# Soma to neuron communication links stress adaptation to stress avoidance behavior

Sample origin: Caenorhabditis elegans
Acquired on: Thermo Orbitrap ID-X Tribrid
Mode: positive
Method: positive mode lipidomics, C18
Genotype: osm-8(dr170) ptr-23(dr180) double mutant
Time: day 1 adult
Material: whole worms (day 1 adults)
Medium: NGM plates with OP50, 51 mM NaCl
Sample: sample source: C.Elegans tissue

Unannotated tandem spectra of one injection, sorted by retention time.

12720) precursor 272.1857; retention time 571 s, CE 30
over 30% at m/z 111.044; 167.107; 232.290; 240.076; 261.764.

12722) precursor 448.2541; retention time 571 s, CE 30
over 30% at m/z 61.822; 62.950; 64.606; 69.343; 86.236; 138.665; 260.524; 299.981; 306.650; 335.827.

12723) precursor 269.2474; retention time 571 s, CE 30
over 30% at m/z 60.366; 63.707; 65.906; 71.553; 263.894.

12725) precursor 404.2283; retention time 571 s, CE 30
over 30% at m/z 54.333; 79.717; 118.949.

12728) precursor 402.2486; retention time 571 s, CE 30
over 30% at m/z 64.029; 204.877; 245.728; 288.102.

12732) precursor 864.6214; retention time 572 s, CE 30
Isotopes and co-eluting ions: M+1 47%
over 30% at m/z 184.073.
5 to 30% at m/z 806.567.

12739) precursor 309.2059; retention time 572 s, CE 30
over 30% at m/z 71.073; 150.144; 208.165; 238.295; 304.816.

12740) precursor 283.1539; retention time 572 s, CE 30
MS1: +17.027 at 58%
over 30% at m/z 74.582; 94.160; 117.219; 130.706; 148.417; 150.939; 173.031; 181.241.

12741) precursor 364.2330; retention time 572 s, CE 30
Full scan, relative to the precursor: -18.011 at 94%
over 30% at m/z 55.501; 60.800; 90.452; 95.368; 104.011; 114.215; 126.869; 139.015; 147.626; 173.777.

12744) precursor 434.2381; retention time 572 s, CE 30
over 30% at m/z 52.359; 69.409; 82.538; 169.712; 178.248; 193.877; 406.864.

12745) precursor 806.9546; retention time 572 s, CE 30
over 30% at m/z 184.073.
up to 5% at m/z 86.096; 185.077.

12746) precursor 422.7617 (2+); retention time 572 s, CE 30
over 30% at m/z 257.396; 341.178; 504.345.
5 to 30% at m/z 112.749; 238.692.

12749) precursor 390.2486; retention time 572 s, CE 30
over 30% at m/z 149.023.
5 to 30% at m/z 383.671.

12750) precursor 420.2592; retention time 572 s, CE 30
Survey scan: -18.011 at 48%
over 30% at m/z 76.054; 101.950; 109.110; 246.799; 367.118.

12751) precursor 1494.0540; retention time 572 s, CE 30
over 30% at m/z 184.073.
5 to 30% at m/z 806.571.
up to 5% at m/z 184.053; 199.055; 219.794; 233.851; 289.764.

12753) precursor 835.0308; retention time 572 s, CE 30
over 30% at m/z 184.073; 524.312.
5 to 30% at m/z 125.000; 185.077; 186.079; 504.339; 525.317; 556.643; 577.765; 786.382.
up to 5% at m/z 111.059.

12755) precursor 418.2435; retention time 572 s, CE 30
over 30% at m/z 56.836; 71.251; 94.560; 113.437; 116.767; 145.238; 180.863; 362.817; 402.886.

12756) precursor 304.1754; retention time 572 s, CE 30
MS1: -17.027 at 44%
over 30% at m/z 55.248; 76.903; 135.349.

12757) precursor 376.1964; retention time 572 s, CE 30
over 30% at m/z 54.206; 54.367; 100.731; 118.735; 208.508; 286.071.

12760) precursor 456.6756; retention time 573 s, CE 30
over 30% at m/z 58.206; 413.395.

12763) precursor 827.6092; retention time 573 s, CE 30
over 30% at m/z 146.982; 645.486; 769.477.
5 to 30% at m/z 623.503.
up to 5% at m/z 184.074; 339.290; 487.219.

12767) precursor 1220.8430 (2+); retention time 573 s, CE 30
over 30% at m/z 184.073.
5 to 30% at m/z 504.345; 524.313; 645.485; 646.488; 769.478; 770.482; 806.570; 807.575; 828.549; 829.557.
up to 5% at m/z 185.077; 198.090; 404.371; 525.315; 783.295; 1220.837; 2379.338.

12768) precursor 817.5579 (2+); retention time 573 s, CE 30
over 30% at m/z 184.073.
5 to 30% at m/z 524.312; 645.485; 646.485; 769.477; 828.548.
up to 5% at m/z 185.077; 504.345; 525.314; 770.484; 806.570; 829.549.

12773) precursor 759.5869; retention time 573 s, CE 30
over 30% at m/z 184.073; 185.077.
5 to 30% at m/z 186.077; 570.549.
up to 5% at m/z 86.096; 184.052.

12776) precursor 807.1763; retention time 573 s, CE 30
over 30% at m/z 184.073.
up to 5% at m/z 86.096; 125.000; 185.076.

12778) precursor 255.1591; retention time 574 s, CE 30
over 30% at m/z 53.365; 112.955; 237.184; 251.396.

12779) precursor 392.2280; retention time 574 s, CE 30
over 30% at m/z 149.023; 150.026.
5 to 30% at m/z 70.080; 71.085; 82.876.

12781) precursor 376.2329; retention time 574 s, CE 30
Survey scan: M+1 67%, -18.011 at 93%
over 30% at m/z 55.000; 101.852; 259.970; 295.884.

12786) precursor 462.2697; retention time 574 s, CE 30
over 30% at m/z 107.742; 114.575; 118.867; 213.587; 304.339.

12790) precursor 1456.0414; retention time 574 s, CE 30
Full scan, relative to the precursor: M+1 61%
over 30% at m/z 184.073.
5 to 30% at m/z 191.062; 215.150; 735.397; 806.566; 1076.370; 1364.718.

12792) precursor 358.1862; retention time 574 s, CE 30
over 30% at m/z 72.904; 73.195; 80.633; 104.291; 140.324; 178.013; 210.106.

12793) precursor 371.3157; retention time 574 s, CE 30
over 30% at m/z 52.896; 54.081; 65.937; 70.880; 88.867; 92.945; 129.054; 152.125; 172.818; 174.041; 177.781; 224.804; 273.957; 277.860; 282.835; 286.025; 312.943; 361.744.

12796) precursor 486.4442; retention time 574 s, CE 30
over 30% at m/z 197.860; 251.970; 297.335; 393.843.

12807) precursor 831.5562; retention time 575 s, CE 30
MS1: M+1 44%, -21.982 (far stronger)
over 30% at m/z 184.073.
5 to 30% at m/z 146.982; 646.490; 647.489; 648.494; 772.496; 831.568.
up to 5% at m/z 160.960; 161.795; 331.694; 341.818; 444.902.

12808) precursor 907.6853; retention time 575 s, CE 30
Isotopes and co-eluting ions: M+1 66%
over 30% at m/z 178.123; 184.074; 364.306; 364.887; 539.884; 599.751; 742.908.
5 to 30% at m/z 592.278.

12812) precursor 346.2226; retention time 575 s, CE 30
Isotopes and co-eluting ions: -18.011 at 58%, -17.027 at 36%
over 30% at m/z 67.708; 70.384; 83.016; 104.437; 109.722; 134.187; 176.424.

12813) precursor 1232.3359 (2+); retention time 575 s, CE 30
over 30% at m/z 645.487; 646.488; 769.479; 770.485; 828.557; 829.559.
5 to 30% at m/z 185.220; 284.105; 624.510; 771.489; 991.077; 1726.107.

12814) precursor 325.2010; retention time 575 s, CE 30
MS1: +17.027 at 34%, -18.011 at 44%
over 30% at m/z 58.298; 59.745; 123.080; 124.803; 145.706; 171.794.

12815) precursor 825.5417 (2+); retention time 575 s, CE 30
over 30% at m/z 184.073; 274.827; 322.861; 405.418; 504.351; 524.316; 1281.623.

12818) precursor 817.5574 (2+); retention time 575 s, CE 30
over 30% at m/z 184.073.
5 to 30% at m/z 176.179; 185.077; 239.968; 342.592; 907.180; 1119.411; 1465.349.

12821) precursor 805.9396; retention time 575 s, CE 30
over 30% at m/z 184.073.
up to 5% at m/z 86.096.

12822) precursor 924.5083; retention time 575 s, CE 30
over 30% at m/z 184.073.
5 to 30% at m/z 102.091; 123.117; 202.108; 302.013; 524.312.
up to 5% at m/z 172.145; 350.335; 596.455; 780.989; 825.086.

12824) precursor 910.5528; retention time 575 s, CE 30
over 30% at m/z 184.074; 645.482; 769.484; 828.561.
5 to 30% at m/z 146.982; 219.933; 400.468; 485.096; 492.696.

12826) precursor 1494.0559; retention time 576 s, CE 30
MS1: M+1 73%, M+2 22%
over 30% at m/z 184.073.
5 to 30% at m/z 185.076; 329.521.

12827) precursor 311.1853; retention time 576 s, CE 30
over 30% at m/z 123.117; 187.202; 221.758; 275.836.

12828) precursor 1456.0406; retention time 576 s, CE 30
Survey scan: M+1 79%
over 30% at m/z 184.073.
5 to 30% at m/z 174.989; 639.421; 643.473; 718.761; 1365.339.

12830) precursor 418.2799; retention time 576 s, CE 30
over 30% at m/z 67.426; 73.181; 230.220; 254.794.

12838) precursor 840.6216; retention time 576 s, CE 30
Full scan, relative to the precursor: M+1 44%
over 30% at m/z 184.073.
5 to 30% at m/z 782.568.
up to 5% at m/z 627.564.

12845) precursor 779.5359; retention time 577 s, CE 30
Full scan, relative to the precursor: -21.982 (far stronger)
over 30% at m/z 184.073.
5 to 30% at m/z 596.474.
up to 5% at m/z 86.096; 146.982; 574.496; 779.540.

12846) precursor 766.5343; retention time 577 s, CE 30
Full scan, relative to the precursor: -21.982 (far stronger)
over 30% at m/z 146.982; 561.487; 583.469; 707.463.
5 to 30% at m/z 86.050; 86.096; 164.200; 184.073; 584.480; 766.534.

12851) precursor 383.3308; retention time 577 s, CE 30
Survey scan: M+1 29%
over 30% at m/z 383.331.
5 to 30% at m/z 116.149; 117.048; 152.975; 349.923.

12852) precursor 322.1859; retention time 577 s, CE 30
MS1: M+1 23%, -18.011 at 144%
over 30% at m/z 52.430; 69.351; 103.609; 118.152; 164.793; 179.398; 196.033.

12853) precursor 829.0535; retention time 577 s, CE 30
over 30% at m/z 146.982; 645.485; 646.489.
5 to 30% at m/z 339.291; 487.222; 623.503; 769.477; 770.480.
up to 5% at m/z 95.086; 184.073; 624.507.

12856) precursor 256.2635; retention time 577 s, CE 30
over 30% at m/z 256.263.
5 to 30% at m/z 53.165; 65.564; 77.554; 91.250; 150.876; 204.259.

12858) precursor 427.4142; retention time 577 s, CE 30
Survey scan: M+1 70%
over 30% at m/z 57.070; 74.310; 77.818; 91.686; 101.997; 417.156.

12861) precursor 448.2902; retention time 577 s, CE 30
over 30% at m/z 88.112; 99.044; 126.973; 140.858; 143.840.

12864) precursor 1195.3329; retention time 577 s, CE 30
over 30% at m/z 184.073.
5 to 30% at m/z 144.512; 502.327.

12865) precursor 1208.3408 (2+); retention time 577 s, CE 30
over 30% at m/z 184.073.
5 to 30% at m/z 226.706; 444.058; 502.332; 621.490; 645.489; 804.559; 828.552; 869.461; 1147.264.

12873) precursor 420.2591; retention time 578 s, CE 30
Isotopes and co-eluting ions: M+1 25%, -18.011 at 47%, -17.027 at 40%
over 30% at m/z 105.502; 136.087; 159.717.

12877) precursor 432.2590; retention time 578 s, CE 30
over 30% at m/z 63.027; 88.112; 126.067; 235.860; 331.179; 344.365.

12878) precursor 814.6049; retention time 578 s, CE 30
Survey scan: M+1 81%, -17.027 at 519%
over 30% at m/z 184.073.
5 to 30% at m/z 160.171; 482.959; 502.328.

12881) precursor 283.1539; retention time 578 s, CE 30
over 30% at m/z 51.752; 54.822; 58.823; 115.510; 129.844; 162.369; 238.208.

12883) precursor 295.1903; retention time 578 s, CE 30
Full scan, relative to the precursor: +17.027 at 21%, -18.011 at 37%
over 30% at m/z 56.044; 119.363; 128.548; 158.242; 242.969; 270.581.

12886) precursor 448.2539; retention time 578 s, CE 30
over 30% at m/z 54.980; 88.112; 176.895; 237.783; 303.841; 406.754.

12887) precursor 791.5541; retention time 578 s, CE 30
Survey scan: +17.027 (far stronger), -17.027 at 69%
over 30% at m/z 184.073; 575.504.
5 to 30% at m/z 86.096; 146.982; 183.051; 608.475; 634.170.

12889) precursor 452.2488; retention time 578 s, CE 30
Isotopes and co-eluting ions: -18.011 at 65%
over 30% at m/z 79.623; 107.568; 108.677; 143.860; 145.742; 413.565.

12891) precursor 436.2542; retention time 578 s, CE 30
over 30% at m/z 57.570; 66.797; 73.003; 101.809; 149.023; 155.557.

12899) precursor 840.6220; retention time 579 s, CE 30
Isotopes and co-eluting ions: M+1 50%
over 30% at m/z 184.073.
5 to 30% at m/z 170.527; 185.077; 203.986.

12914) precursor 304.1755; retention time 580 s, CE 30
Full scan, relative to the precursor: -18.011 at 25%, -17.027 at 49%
over 30% at m/z 68.378; 96.560; 103.056; 160.471; 173.148; 200.706.

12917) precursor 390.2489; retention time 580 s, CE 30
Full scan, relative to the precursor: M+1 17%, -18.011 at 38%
over 30% at m/z 149.023.
5 to 30% at m/z 133.192; 151.240; 154.954; 173.693.

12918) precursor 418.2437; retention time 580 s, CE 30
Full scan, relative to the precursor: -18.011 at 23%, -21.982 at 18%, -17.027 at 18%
over 30% at m/z 50.985; 88.112; 119.966; 130.956; 144.073.

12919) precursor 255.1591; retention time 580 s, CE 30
over 30% at m/z 54.207; 111.044; 192.286.

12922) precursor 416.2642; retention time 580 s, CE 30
over 30% at m/z 64.253; 65.437; 68.921; 78.749; 86.197; 86.536; 101.214; 127.719; 158.974; 213.351; 266.814.

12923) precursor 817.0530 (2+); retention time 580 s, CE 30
over 30% at m/z 633.486; 634.488; 757.479.
5 to 30% at m/z 184.074; 601.519; 611.504; 612.504; 758.481.
up to 5% at m/z 489.239; 490.323; 502.324; 645.486; 1034.578.
